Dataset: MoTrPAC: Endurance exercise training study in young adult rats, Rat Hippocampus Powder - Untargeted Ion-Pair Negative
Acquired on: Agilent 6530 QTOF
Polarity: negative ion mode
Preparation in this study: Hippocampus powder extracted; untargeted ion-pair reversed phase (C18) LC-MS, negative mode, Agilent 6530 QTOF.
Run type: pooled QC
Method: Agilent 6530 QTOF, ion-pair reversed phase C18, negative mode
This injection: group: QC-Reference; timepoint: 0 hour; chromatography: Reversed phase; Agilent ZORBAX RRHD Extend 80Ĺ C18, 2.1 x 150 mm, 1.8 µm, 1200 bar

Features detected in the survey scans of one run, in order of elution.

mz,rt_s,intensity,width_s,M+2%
889.231,915,1.2e3,4,-
801.234,915,1.2e3,9,-
464.341,915,1.1e3,4,-
467.289,915,1.1e3,5,-
806.622,915,1.0e3,7,-
545.275,915,1.0e3,7,-
1008.224,915,8.6e2,4,-
513.311,916,2.4e3,5,-
687.383,916,2.0e3,6,-
526.458,916,1.5e3,8,-
566.502,916,1.4e3,8,-
1022.668,916,1.4e3,4,-
601.362,916,1.3e3,5,-
461.320,916,1.0e3,10,-
526.202,917,3.2e3,5,-
528.475,917,3.0e3,16,-
796.550,917,2.7e3,4,-
622.235,917,1.6e3,4,-
942.508,917,1.6e3,5,-
447.173,917,1.4e3,6,-
529.176,917,1.1e3,7,-
534.282,918,2.4e3,6,-
1032.588,918,2.4e3,5,-
894.258,918,2.1e3,9,-
523.228,918,2.0e3,6,-
939.529,918,1.9e3,5,-
936.554,918,1.6e3,5,-
598.366,918,1.1e3,13,-
608.206,918,1.0e3,4,-
605.233,918,9.5e2,7,-
1024.499,918,9.5e2,12,-
590.392,918,9.1e2,17,-
530.304,919,2.9e3,6,36
820.518,919,1.9e3,10,-
725.308,919,1.6e3,10,-
970.137,919,1.4e3,4,-
889.515,919,1.3e3,4,-
615.279,919,1.1e3,7,-
1117.568,919,1.1e3,4,-
612.385,919,1.0e3,4,-
622.333,919,1.0e3,9,-
571.335,919,8.3e2,9,-
804.539,920,3.3e3,5,-
803.331,920,3.0e3,9,-
807.510,920,2.8e3,6,-
455.411,920,1.9e3,4,-
477.392,920,1.8e3,4,-
476.186,920,1.8e3,6,-
888.308,920,1.8e3,10,-
473.212,920,1.8e3,6,-
885.336,920,1.4e3,6,-
1064.212,920,1.0e3,10,-
397.155,920,9.6e2,6,-
401.265,920,9.5e2,6,-
394.183,921,3.4e3,7,-
391.209,921,2.7e3,8,-
800.356,921,2.1e3,8,-
351.222,921,1.7e3,5,-
484.365,921,1.7e3,7,-
1045.664,921,1.3e3,12,-
979.235,921,1.1e3,11,-
976.261,921,1.1e3,10,-
558.189,921,1.0e3,8,-
561.352,921,9.5e2,13,-
467.290,921,9.4e2,7,-
599.479,921,9.3e2,12,-
283.264,921,9.2e2,12,-
892.488,921,9.1e2,7,-
891.283,922,2.4e3,8,-
485.284,922,2.3e3,6,-
405.224,922,1.3e3,5,-
821.519,922,1.2e3,10,-
973.285,922,9.8e2,9,-
545.283,922,9.8e2,16,-
1067.651,922,8.6e2,7,-
487.342,922,8.4e2,10,-
562.365,922,8.3e2,10,-
281.249,923,3.4e3,7,-
583.256,923,2.1e3,6,-
806.503,923,2.0e3,8,-
822.610,923,1.9e3,15,-
491.325,923,1.7e3,18,-
1023.485,923,1.3e3,16,-
569.347,923,1.0e3,5,-
568.352,923,1.0e3,7,-
619.312,923,9.8e2,6,-
576.374,923,9.0e2,12,-
572.318,924,2.2e3,6,-
550.335,924,2.2e3,8,-
551.334,924,1.4e3,8,-
1058.603,924,1.3e3,5,-
381.247,924,1.2e3,12,-
529.476,924,1.1e3,12,-
1004.334,924,9.3e2,23,-
425.307,924,9.1e2,7,-
392.976,924,8.6e2,16,-
988.161,924,8.5e2,5,-
560.298,925,3.1e3,4,-
1075.693,925,1.7e3,8,-
733.229,925,1.5e3,7,-
999.643,925,1.3e3,5,-
974.627,925,1.2e3,6,-
829.344,925,1.2e3,5,-
601.944,925,9.0e2,15,-
1104.685,926,3.3e3,7,-
729.383,926,2.6e3,6,-
528.310,926,2.3e3,8,-
747.343,926,2.1e3,6,-
648.251,926,2.0e3,7,-
566.351,926,1.9e3,6,-
1189.663,926,1.8e3,6,-
830.552,926,1.7e3,6,-
506.325,926,1.5e3,11,-
835.293,926,1.4e3,6,-
744.369,926,1.3e3,9,-
305.024,926,1.2e3,15,-
818.205,926,1.2e3,8,-
435.127,926,8.4e2,4,-
502.201,927,3.1e3,8,-
395.248,927,2.6e3,6,-
633.353,927,2.1e3,5,-
505.175,927,2.0e3,7,-
581.229,927,1.9e3,6,-
423.173,927,1.9e3,8,-
255.229,927,1.6e3,6,-
856.569,927,1.6e3,5,-
859.545,927,1.6e3,4,-
630.377,927,1.5e3,7,-
903.180,927,1.0e3,7,-
631.493,927,8.3e2,7,-
499.227,928,3.3e3,7,-
750.318,928,2.1e3,7,-
611.427,928,1.9e3,5,-
584.204,928,1.8e3,6,-
907.541,928,1.6e3,5,-
821.434,928,1.5e3,4,-
614.402,928,1.4e3,6,-
833.525,928,1.4e3,8,-
587.180,928,1.4e3,6,-
915.531,928,1.2e3,4,-
435.253,928,1.2e3,8,-
680.972,928,1.1e3,15,-
590.154,928,1.1e3,5,-
933.558,928,1.1e3,5,-
115.921,928,9.5e2,10,-
930.582,928,9.1e2,6,-
920.272,928,8.4e2,7,-
576.216,929,2.0e3,5,-
655.474,929,1.8e3,4,-
607.493,929,1.7e3,5,-
685.442,929,1.6e3,6,-
457.399,929,1.6e3,6,-
582.166,929,1.5e3,5,-
579.191,929,1.5e3,5,-
283.262,929,9.5e2,8,-
832.319,929,8.5e2,8,-
439.275,930,2.9e3,6,-
497.188,930,2.5e3,5,-
509.144,930,1.7e3,7,-
494.328,930,1.7e3,16,-
688.416,930,1.5e3,4,-
854.251,931,3.2e3,6,-
681.324,931,3.1e3,5,-
939.231,931,2.4e3,6,-
1024.207,931,2.1e3,6,-
654.362,931,1.6e3,6,-
1194.162,931,1.3e3,5,-
444.307,931,1.1e3,5,-
569.360,931,1.1e3,7,-
598.970,931,1.1e3,17,-
658.219,931,9.3e2,5,-
1030.352,931,9.2e2,13,-
483.300,932,2.5e3,6,-
1109.183,932,1.6e3,5,-
377.190,932,1.5e3,8,-
636.011,932,1.1e3,18,-
63.993,932,9.8e2,9,-
477.952,932,9.2e2,23,-
641.959,932,8.5e2,6,-
518.287,933,3.2e3,6,-
653.455,933,2.0e3,4,-
527.328,933,1.7e3,7,-
654.456,933,1.5e3,4,-
703.430,933,1.3e3,5,-
615.381,933,1.2e3,6,-
640.339,933,1.0e3,7,-
776.193,934,3.3e3,6,-
824.584,934,3.2e3,6,-
691.214,934,3.1e3,6,-
606.238,934,3.0e3,7,-
861.170,934,2.3e3,6,-
946.147,934,2.1e3,5,-
643.235,934,2.0e3,5,-
623.415,934,1.4e3,7,-
603.266,934,1.2e3,4,-
1031.123,934,1.1e3,6,-
659.404,934,1.1e3,6,-
728.215,934,1.0e3,5,-
638.984,934,9.9e2,17,-
661.439,934,9.2e2,4,-
637.195,935,2.3e3,6,-
469.030,935,2.3e3,28,-
634.221,935,2.3e3,6,-
339.201,935,2.2e3,17,-
555.284,935,1.6e3,4,-
743.445,935,1.4e3,4,-
883.543,935,1.4e3,5,-
595.994,935,1.2e3,16,-
797.442,935,1.2e3,4,-
682.392,935,1.1e3,7,-
1116.103,935,1.0e3,6,-
722.170,935,8.5e2,5,-
558.167,936,2.8e3,5,-
485.143,936,2.7e3,7,-
546.281,936,2.6e3,8,-
609.352,936,2.4e3,5,-
716.234,936,2.2e3,6,-
799.410,936,1.9e3,4,-
358.296,936,1.4e3,5,-
643.144,936,1.3e3,5,-
640.169,936,1.2e3,5,-
971.863,936,1.0e3,5,-
796.264,936,9.5e2,6,-
711.279,936,8.4e2,6,-
538.353,937,3.1e3,7,-
606.377,937,2.3e3,7,-
801.213,937,2.0e3,6,-
953.042,937,1.4e3,29,-
471.265,937,1.3e3,29,-
520.314,937,1.3e3,9,-
886.193,937,1.3e3,8,-
1056.148,937,1.1e3,4,-
971.170,937,1.1e3,6,-
656.315,938,1.8e3,6,-
772.437,938,1.8e3,4,-
466.298,938,1.5e3,8,-
812.586,938,1.4e3,7,-
769.462,938,1.1e3,4,-
723.374,938,9.1e2,9,-
800.580,939,2.3e3,7,-
802.209,939,2.0e3,7,-
826.593,939,1.6e3,8,-
911.246,939,1.4e3,8,-
758.571,939,1.4e3,6,-
972.166,939,1.4e3,6,-
859.542,939,1.3e3,5,-
826.271,939,1.3e3,15,-
457.315,939,1.2e3,8,-
323.220,939,1.1e3,17,-
545.292,939,9.6e2,9,-
616.168,940,3.3e3,8,-
241.217,940,2.9e3,6,-
692.224,940,2.5e3,8,-
544.295,940,2.3e3,7,-
595.321,940,2.3e3,6,-
1185.897,940,2.2e3,5,-
750.641,940,1.8e3,6,-
887.187,940,1.8e3,8,-
947.863,940,1.7e3,8,-
870.582,940,1.6e3,6,-
347.220,940,1.4e3,7,-
1135.638,940,1.4e3,5,-
678.393,940,1.4e3,9,-
786.123,940,1.4e3,6,-
789.098,940,1.3e3,5,-
846.526,940,1.3e3,5,-
704.120,940,1.2e3,9,-
569.489,940,1.2e3,6,-
1057.142,940,1.1e3,8,-
621.352,940,1.0e3,5,-
873.556,940,1.0e3,6,-
484.276,940,9.6e2,14,-
1053.639,940,9.4e2,6,-
459.295,940,8.9e2,7,-
849.500,940,8.8e2,5,-
764.522,941,3.3e3,6,-
1047.682,941,3.3e3,5,39
827.464,941,3.1e3,5,-
543.440,941,2.9e3,6,-
689.248,941,2.2e3,8,-
533.396,941,2.0e3,7,-
619.143,941,1.8e3,9,-
918.391,941,1.8e3,6,-
915.415,941,1.8e3,6,-
836.387,941,1.5e3,6,-
379.159,941,1.4e3,6,-
912.442,941,1.3e3,5,-
1132.662,941,1.2e3,5,-
613.392,941,1.2e3,4,-
650.367,941,1.1e3,16,-
653.339,941,1.1e3,8,-
783.151,941,1.1e3,9,-
552.373,941,9.2e2,17,-
777.195,941,9.1e2,11,-
868.122,941,8.4e2,6,-
1050.657,942,3.4e3,6,-
695.196,942,2.3e3,8,-
698.172,942,2.2e3,7,-
521.456,942,1.3e3,6,-
548.282,942,1.2e3,6,-
429.223,942,1.1e3,6,-
352.246,942,1.1e3,9,-
530.422,942,1.0e3,6,-
921.368,942,1.0e3,5,-
1026.845,942,9.6e2,6,-
625.441,942,8.6e2,5,-
534.166,943,2.6e3,10,-
701.146,943,2.1e3,8,-
604.533,943,1.2e3,4,-
933.691,944,2.9e3,4,-
760.588,944,1.5e3,5,-
798.273,945,1.6e3,7,-
511.158,945,1.3e3,6,-
766.463,945,1.1e3,5,-
663.213,945,9.6e2,7,-
802.596,946,3.4e3,6,-
681.488,946,3.3e3,5,-
493.255,946,3.2e3,6,-
621.333,946,1.8e3,3,-
499.203,946,1.8e3,6,-
883.251,946,1.6e3,5,-
581.207,946,1.5e3,10,-
575.258,946,1.5e3,5,-
578.232,946,1.1e3,10,-
887.572,946,9.4e2,6,-
824.591,946,9.2e2,6,-
852.612,947,3.3e3,5,-
390.001,947,2.0e3,18,-
805.441,947,1.9e3,6,-
680.972,947,1.2e3,17,-
584.182,947,1.1e3,7,-
713.297,947,1.0e3,9,-
597.352,947,8.6e2,8,-
666.385,947,8.5e2,6,-
590.390,947,8.4e2,25,-
926.265,948,2.3e3,7,-
593.021,948,1.5e3,15,-
628.321,948,1.3e3,8,-
968.230,948,9.4e2,8,-
415.308,949,3.1e3,7,-
349.236,949,3.0e3,6,-
756.311,949,2.8e3,7,-
352.212,949,1.9e3,9,-
464.312,949,1.7e3,4,-
790.595,949,1.6e3,6,-
1011.243,949,1.6e3,9,-
132.924,949,1.6e3,7,-
1108.714,949,1.6e3,6,-
1193.692,949,1.3e3,4,-
1051.515,949,1.1e3,16,-
683.946,949,1.1e3,14,-
548.344,949,1.1e3,7,-
633.034,949,1.0e3,16,-
484.411,949,8.8e2,6,-
387.026,950,2.5e3,19,-
511.018,950,1.7e3,22,-
434.213,950,1.5e3,6,-
561.357,950,1.1e3,55,-
431.240,950,1.1e3,5,-
566.102,950,1.0e3,10,-
1124.207,950,8.8e2,13,-
651.078,950,8.6e2,20,-
1173.951,950,8.5e2,7,-
474.979,951,1.9e3,18,-
610.374,951,1.1e3,11,-
788.610,951,9.4e2,6,-
554.299,951,9.3e2,16,-
468.282,951,8.5e2,16,-
401.899,952,3.1e3,29,-
739.311,952,1.3e3,7,-
565.904,952,1.0e3,13,-
675.023,952,9.6e2,11,-
1039.233,952,9.4e2,22,-
969.721,952,8.8e2,14,-
566.382,953,3.2e3,8,-
390.303,953,1.7e3,5,-
677.997,953,1.6e3,16,-
712.439,953,1.6e3,7,-
641.958,953,1.2e3,15,-
433.332,953,1.2e3,7,-
824.291,953,1.1e3,7,-
307.997,953,1.1e3,17,-
834.039,953,9.8e2,7,-
651.360,953,8.8e2,7,-
654.337,953,8.6e2,9,-
486.876,954,2.8e3,17,-
715.415,954,2.2e3,7,-
598.970,954,2.1e3,17,-
231.944,954,2.0e3,36,-
1038.018,954,1.9e3,14,-
513.992,954,1.9e3,17,-
1122.996,954,1.4e3,28,-
644.933,954,1.1e3,13,-
736.058,954,1.0e3,13,-
559.957,954,1.0e3,12,-
720.988,954,9.9e2,10,-
562.931,954,9.4e2,14,-
718.013,954,9.2e2,18,-
800.392,954,9.2e2,4,-
821.031,954,8.8e2,14,-
